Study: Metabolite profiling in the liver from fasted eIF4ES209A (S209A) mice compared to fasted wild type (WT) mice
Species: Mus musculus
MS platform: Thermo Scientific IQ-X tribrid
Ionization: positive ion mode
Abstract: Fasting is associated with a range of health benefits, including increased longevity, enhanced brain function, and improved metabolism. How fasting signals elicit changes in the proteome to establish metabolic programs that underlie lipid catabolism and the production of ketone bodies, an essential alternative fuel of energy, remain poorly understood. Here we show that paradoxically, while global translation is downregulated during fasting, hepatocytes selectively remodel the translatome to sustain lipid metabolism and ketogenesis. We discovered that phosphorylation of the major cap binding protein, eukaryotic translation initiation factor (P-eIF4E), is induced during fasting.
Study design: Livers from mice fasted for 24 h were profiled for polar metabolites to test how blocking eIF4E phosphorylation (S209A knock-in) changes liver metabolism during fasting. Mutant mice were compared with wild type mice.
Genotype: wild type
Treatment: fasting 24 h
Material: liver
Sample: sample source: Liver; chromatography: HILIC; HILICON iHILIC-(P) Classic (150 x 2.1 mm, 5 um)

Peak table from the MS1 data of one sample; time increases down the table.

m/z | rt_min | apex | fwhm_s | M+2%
266.089 | 9.07 | 3.9e4 | 31 | -
315.157 | 9.07 | 3.9e4 | 9 | -
87.092 | 9.07 | 3.8e4 | 19 | -
782.569 | 9.07 | 3.7e4 | 8 | -
152.071 | 9.07 | 3.7e4 | 24 | -
269.108 | 9.07 | 3.6e4 | 24 | -
168.069 | 9.07 | 3.6e4 | 9 | -
113.035 | 9.07 | 3.6e4 | 14 | -
252.171 | 9.07 | 3.3e4 | 11 | -
224.128 | 9.07 | 3.1e4 | 82 | -
350.122 | 9.07 | 3.1e4 | 20 | -
531.408 | 9.07 | 3.1e4 | 11 | -
82.053 | 9.07 | 3.0e4 | 13 | -
189.123 | 9.07 | 2.9e4 | 8 | -
260.186 | 9.07 | 2.8e4 | 22 | -
150.055 | 9.07 | 2.8e4 | 20 | -
196.081 | 9.07 | 2.8e4 | 48 | -
297.160 | 9.07 | 2.7e4 | 56 | -
248.164 | 9.07 | 2.7e4 | 11 | -
100.039 | 9.07 | 2.6e4 | 69 | -
157.074 | 9.07 | 2.6e4 | 16 | -
148.097 | 9.07 | 2.6e4 | 13 | -
150.077 | 9.07 | 2.5e4 | 22 | -
92.071 | 9.07 | 2.5e4 | 17 | -
284.134 | 9.07 | 2.5e4 | 8 | -
291.138 | 9.07 | 2.5e4 | 17 | -
228.123 | 9.07 | 2.5e4 | 17 | -
291.155 | 9.09 | 1.5e5 | 8 | -
380.113 | 9.09 | 9.5e4 | 8 | -
172.153 | 9.09 | 7.1e4 | 125 | -
292.103 | 9.09 | 5.8e4 | 6 | -
228.196 | 9.09 | 3.9e4 | 22 | -
117.102 | 9.09 | 3.2e4 | 76 | -
180.102 | 9.09 | 2.5e4 | 53 | -
219.005 | 9.12 | 2.7e5 | 12 | -
253.118 | 9.12 | 1.5e5 | 8 | -
302.054 | 9.12 | 5.0e4 | 6 | -
237.016 | 9.14 | 2.2e5 | 9 | -
255.101 | 9.17 | 2.3e5 | 6 | -
214.048 | 9.17 | 2.0e5 | 6 | -
